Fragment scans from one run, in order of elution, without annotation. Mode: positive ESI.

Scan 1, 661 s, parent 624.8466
125.9866	4
126.9968	3
134.9995	7
149.0097	4
150.9888	4
158.9619	22
200.8947	3
200.9480	9
204.9716	4
216.8701	4
216.9204	22
218.9161	12
226.9487	46
248.9696	4
270.9764	7
289.9497	4
291.9171	3
294.9526	5
309.9146	3
312.3071	3
393.9755	6
413.9713	4
415.9743	5
455.9754	5
475.9577	4
475.9977	6
476.9890	3
540.0129	12
540.9802	4
557.9880	4
558.0211	3
622.0306	100
622.9296	4
623.0264	15

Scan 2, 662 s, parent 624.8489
134.9998	11
149.0161	6
158.9604	31
171.9712	5
176.0681	5
200.9039	4
200.9355	11
216.9229	34
216.9673	4
218.0760	4
218.9180	14
226.8990	8
226.9469	53
268.8963	4
270.9762	9
286.9781	8
309.9493	6
340.3418	9
353.9251	6
393.9715	9
413.9727	7
415.9497	7
416.9470	5
455.9932	8
475.9706	5
477.9764	10
539.9963	15
541.0062	5
558.0103	6
621.8298	6
621.9180	6
622.0276	100
622.9247	6
622.9841	9
623.0322	16
623.3486	4

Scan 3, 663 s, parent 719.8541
135.0025	8
158.9583	25
177.0282	5
177.0568	5
183.0548	6
200.9138	6
200.9544	11
226.8788	7
226.9531	100
242.9180	7
243.9356	9
244.9432	7
244.9819	9
270.9691	8
310.9989	6
312.0006	6
312.0333	11
326.8938	6
336.9206	10
362.9240	8
430.9118	5
448.9339	7

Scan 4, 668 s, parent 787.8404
132.9504	6
158.9646	14
176.0711	10
184.0678	9
198.9560	6
200.9391	15
226.9505	100
242.9368	10
243.9417	12
244.9685	6
268.9561	6
270.9856	15
294.9319	22
308.9410	7
311.0379	7
312.0370	10
312.9830	7
336.8914	5
336.9268	7
338.9669	6
362.9014	16
362.9250	26
378.8862	6
379.9190	10
380.9476	7
388.9475	6
465.1959	8

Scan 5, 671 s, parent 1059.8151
158.0112	5
158.9415	5
158.9674	5
200.9500	12
216.9181	6
226.9008	7
226.9533	100
227.9576	11
243.9471	6
270.9783	9
280.1328	6
282.9705	6
312.0378	6
336.9320	6
350.2274	8
362.9155	22
379.9154	12
380.9542	10
420.8799	6
429.8334	5
430.8748	8
430.9156	24
447.9030	23
448.0143	7
465.2357	6
498.8869	10
518.9350	7
518.9634	6
566.8517	6
582.8627	6
583.8785	9
584.9471	5
686.4339	6
719.8661	7
834.8425	5
1057.8049	22

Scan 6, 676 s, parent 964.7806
134.0132	6
135.0025	6
158.9616	24
200.9509	9
216.9242	12
218.9160	9
226.8827	8
226.9501	100
263.0822	7
270.9802	15
280.9738	6
286.9688	5
287.9679	8
294.9396	10
352.8940	17
362.8948	6
362.9458	11
402.9762	6
420.0697	6
420.8785	24
430.9154	12
472.8863	11
488.8617	12
498.8883	7
540.8919	7
606.0132	6
610.8605	6

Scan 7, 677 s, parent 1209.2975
158.9657	8
226.9481	55
239.0917	10
270.9764	20
294.9428	8
297.9743	6
299.0475	7
362.8986	13
362.9247	12
363.9270	11
430.8249	7
430.9211	37
447.0800	6
447.9019	8
464.1763	7
488.8782	10
498.8969	12
504.1160	7
512.8914	6
530.8795	7
566.8616	16
590.3129	7
599.0732	8
624.8458	6
634.8278	7
662.9277	6
664.8380	9
668.8528	8
670.9197	6
702.8477	6
732.8688	7
770.8055	7
770.8705	15
838.8589	11
1207.2959	95
1209.3013	100

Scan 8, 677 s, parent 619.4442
135.0056	15
140.9709	28
158.9654	40
167.0367	15
176.0728	21
200.9543	33
226.9498	100
270.9734	15
477.9914	22
540.0228	22

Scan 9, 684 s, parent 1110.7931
158.9664	14
200.9397	6
226.9471	65
227.9601	9
270.9771	14
294.9338	11
295.9498	6
299.9897	5
302.2137	4
325.2155	4
362.9213	74
363.9315	10
366.9425	5
366.9981	5
430.7982	5
430.8355	9
430.9097	100
431.9154	10
432.8967	4
438.2067	4
447.9068	5
498.8972	45
499.9346	4
566.7973	6
566.8809	44
567.9092	5
568.8850	5
634.8649	22
702.8586	16
770.8126	12
770.8913	5
838.8190	9
906.8174	7

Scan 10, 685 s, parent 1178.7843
158.9603	10
226.9489	49
270.9810	6
294.9340	10
362.9277	46
372.8971	4
430.8219	6
430.9125	100
431.9113	4
437.1892	10
484.9579	4
498.8368	12
498.8962	46
499.9188	4
531.1567	4
566.8283	7
566.8921	44
567.8958	4
583.9130	4
634.8250	11
634.8672	22
635.8488	5
702.8177	13
702.8685	29
770.8326	16
800.8137	5
838.6900	4
838.7911	6
838.8448	6
906.8129	6
974.8103	6

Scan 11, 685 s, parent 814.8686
132.0868	5
134.9997	33
158.9610	10
175.0234	5
176.0654	9
200.9497	45
207.0378	5
216.9121	5
226.9030	7
226.9507	60
243.9463	6
255.9770	5
265.9754	7
268.9542	5
269.9967	5
270.2106	4
270.9075	5
270.9749	100
271.9752	11
272.0916	6
272.9854	5
313.9164	5
336.8808	6
336.9274	23
362.9268	9
404.9140	8
406.9498	8
430.8558	6
430.8935	5
473.0184	4
474.9496	5
650.9402	6

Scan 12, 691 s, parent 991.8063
158.9576	8
174.9746	6
200.9545	14
226.9172	11
226.9497	100
227.9619	7
243.9436	19
268.9591	5
270.9801	15
311.9401	5
312.0305	11
312.9822	9
336.9290	6
362.9213	18
363.9023	7
379.8951	7
380.9405	5
381.0359	7
387.9399	6
430.9107	23
437.1725	6
447.9061	14
452.8295	6
472.8717	8
498.3654	7
498.9083	21
515.8939	7
583.8889	5
651.8542	5
652.9028	8
989.2061	6

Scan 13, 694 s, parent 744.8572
134.9998	17
135.0262	5
158.9659	10
200.9541	47
226.9501	64
268.9418	6
269.9756	8
270.9753	100
294.9395	6
336.9324	36
338.9660	5
362.9055	6
362.9335	9
404.9125	17
404.9811	10
406.9072	5
406.9531	14
447.9082	11
472.8845	11
472.9780	9
479.9588	5
540.8999	6
615.2961	6
675.5685	8
742.6088	6

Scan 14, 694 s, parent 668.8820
107.9655	5
123.9389	4
136.0048	4
158.9634	20
226.9527	100
228.9610	4
258.0051	4
270.9777	7
294.9359	7
307.0178	4
328.1594	4
362.9242	15
430.9143	7
566.8848	5

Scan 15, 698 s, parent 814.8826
132.9826	6
134.9665	7
134.9999	17
158.9601	7
200.9498	46
202.9951	7
226.8761	6
226.9500	52
269.9934	7
270.9746	100
294.9333	9
336.9272	16
338.9687	13
340.9612	8
362.9453	7
404.8845	5
406.9494	15
430.8908	6
430.9215	5
472.8843	8
472.9149	5
474.9279	6
558.9629	5
591.9988	5
613.2264	5

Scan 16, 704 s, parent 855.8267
135.0097	5
158.9630	17
176.0688	5
200.9568	14
226.7673	5
226.9515	100
243.9399	31
270.9692	7
294.9345	9
311.9250	7
312.0384	7
312.9736	5
312.9992	5
329.2463	5
357.1404	4
362.9225	9
378.9175	4
379.9236	13
404.9035	5
430.9117	9
447.9089	13
516.0325	4

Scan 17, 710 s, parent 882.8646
135.0007	17
158.9616	9
177.0154	5
200.9468	25
216.9348	6
226.9516	50
256.9470	6
268.9274	7
268.9636	6
269.9613	7
270.0026	6
270.9384	12
270.9762	100
271.9703	5
294.9396	9
329.2479	10
336.9289	16
336.9875	7
338.9517	9
362.9260	9
404.9053	10
405.9772	5
406.9637	12
430.9070	6
472.9128	6
474.9391	12
498.8533	6
498.9014	6
542.9272	5
870.0090	5

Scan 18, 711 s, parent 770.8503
158.9617	13
226.9498	100
227.9512	5
294.9364	7
362.9248	15
430.9077	7

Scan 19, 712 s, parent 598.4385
120.9860	5
158.9637	33
200.9445	10
226.8910	8
226.9512	100
227.9583	5
228.9528	5
255.9763	5
256.9165	6
294.9362	8
294.9777	5
362.9377	7
430.9061	6
498.8475	6
598.4472	5

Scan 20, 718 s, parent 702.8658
158.9619	31
184.0760	2
226.9505	100
227.9550	4
228.9525	3
294.9363	6
362.9266	10
430.9164	3

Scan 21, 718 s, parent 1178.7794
158.9656	7
226.9507	61
256.7396	5
294.9330	17
362.9248	45
363.9139	5
430.8346	10
430.9164	100
431.9178	4
432.9139	7
465.2330	5
498.8985	43
499.9108	4
566.8033	8
566.8879	47
567.8871	6
568.8981	9
574.8569	5
634.8751	15
702.7402	5
702.8607	21
770.8666	25
771.8442	6
838.8387	10
839.8632	6
906.7826	5
906.8358	7
1045.4438	5
1175.9138	5

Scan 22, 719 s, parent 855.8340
134.9943	7
158.9647	16
162.0313	4
176.0530	4
200.9468	4
213.9285	4
226.9514	100
243.9401	18
247.1258	5
284.8783	4
312.0290	9
312.9680	6
315.0128	6
329.2368	6
362.9277	18
379.9230	7
380.9624	6
406.9594	4
430.9063	10
446.8882	4
447.9042	10
448.8905	6
463.2010	4
515.9844	4

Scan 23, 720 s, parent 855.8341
107.9633	5
134.9960	7
158.9620	11
174.9558	4
176.0634	9
184.0694	5
200.9520	19
226.9525	100
243.9392	21
244.9686	7
270.9681	6
294.8581	5
294.9339	18
298.0255	4
311.0146	6
311.8849	4
312.0276	9
313.0314	5
329.2543	4
362.9162	8
379.8831	7
379.9247	7
380.9370	5
380.9585	5
400.9447	6
430.9088	13
431.9261	5
447.8879	6
465.2167	6
583.8744	4
634.8813	5
790.6837	4

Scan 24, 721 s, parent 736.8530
135.0017	5
158.9620	15
162.0148	4
162.0458	3
176.0623	4
226.8853	3
226.9494	100
227.9506	6
243.9430	4
260.9274	3
270.9420	5
270.9667	5
294.9074	4
294.9428	7
324.8852	3
324.9504	3
325.2213	3
336.9283	6
362.8555	4
362.9221	16
395.0644	3
407.0075	3
430.8632	3
430.9129	9
498.8951	8
499.8699	3
669.0530	3
671.6407	3

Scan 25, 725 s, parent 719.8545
134.9811	12
135.0037	9
148.9579	5
158.9662	38
175.9485	7
176.0737	4
176.0900	5
200.9514	19
226.9502	100
243.9367	35
244.9375	4
244.9658	6
267.0215	4
294.9218	5
310.9233	5
311.0087	7
312.9983	5
349.1942	25
350.2106	9
362.8920	5
362.9269	10
363.9289	4
379.9201	5
381.3461	4
504.9098	4
717.5406	5

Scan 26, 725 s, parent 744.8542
107.1205	4
120.9743	4
135.0029	19
158.9624	7
200.8991	4
200.9498	100
202.9972	3
205.0869	4
219.9077	3
226.9493	30
238.0187	3
243.9450	6
270.9172	3
270.9739	16
284.9864	4
336.9247	23
404.9019	6
406.9072	4
406.9537	5

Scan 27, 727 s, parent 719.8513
134.9986	4
158.9605	17
175.0374	4
175.9501	3
176.0572	8
177.0535	5
200.9527	12
218.9178	4
226.8949	4
226.9512	100
242.9359	7
243.9398	34
244.9420	4
244.9860	3
270.9676	5
280.9927	4
287.9677	4
294.9446	3
310.9212	4
336.9249	8
349.1438	5
349.1979	14
362.9206	3
378.9003	4
379.9077	3
383.2712	3
531.8719	3
662.4528	3
717.5268	5

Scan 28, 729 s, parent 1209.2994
158.9628	18
200.9514	5
226.9486	79
228.9527	5
239.0931	4
243.9212	5
243.9416	6
270.9711	5
294.9452	7
362.9237	13
394.8827	4
404.8869	7
430.8634	4
430.9150	12
431.0621	5
447.9172	10
456.8231	4
464.8935	7
474.9339	4
498.9101	6
566.8793	12
596.8234	5
598.8340	4
599.8754	4
600.8295	4
614.8403	4
666.8118	6
666.8783	4
702.8677	8
734.8173	4
736.8618	5
798.2380	4
1027.2958	4
1206.9542	5
1207.3016	88
1209.2953	100

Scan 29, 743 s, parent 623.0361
125.9922	12
204.9749	6
226.9501	5
245.9333	6
269.9383	4
274.9230	4
285.9554	4
287.9401	5
288.9131	4
289.9233	6
289.9410	8
331.9561	13
333.9476	5
334.9353	4
349.9684	5
351.9507	14
353.9543	5
373.9654	5
393.9688	17
395.9627	6
413.9710	15
415.9639	11
455.9842	14
457.9751	8
475.9919	15
477.8890	5
477.9932	34
478.9878	8
494.0048	5
540.0029	99
541.0089	14
542.0143	4
557.9485	7
558.0229	35
559.0129	8
623.0330	100

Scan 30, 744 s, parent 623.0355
204.9740	8
269.9338	7
274.9278	5
287.9492	4
288.9366	5
289.9412	6
290.9226	5
291.9278	4
311.0025	4
311.9359	6
329.9538	5
331.9504	16
333.9503	8
349.9594	7
351.9607	10
353.9535	6
391.9674	4
393.9686	22
395.9597	9
411.9850	5
413.9772	14
415.8777	4
415.9720	24
416.9575	5
455.9874	21
456.9916	4
457.9943	7
475.9997	27
476.9867	5
477.9895	38
478.9830	6
540.0058	100
541.0087	13
558.0226	31
559.0239	5
623.0309	91

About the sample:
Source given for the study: animalia
Instrument: maXis
Preparation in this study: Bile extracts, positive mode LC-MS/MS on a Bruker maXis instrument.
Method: positive mode LC-MS/MS, maXis
Material: bile
Title: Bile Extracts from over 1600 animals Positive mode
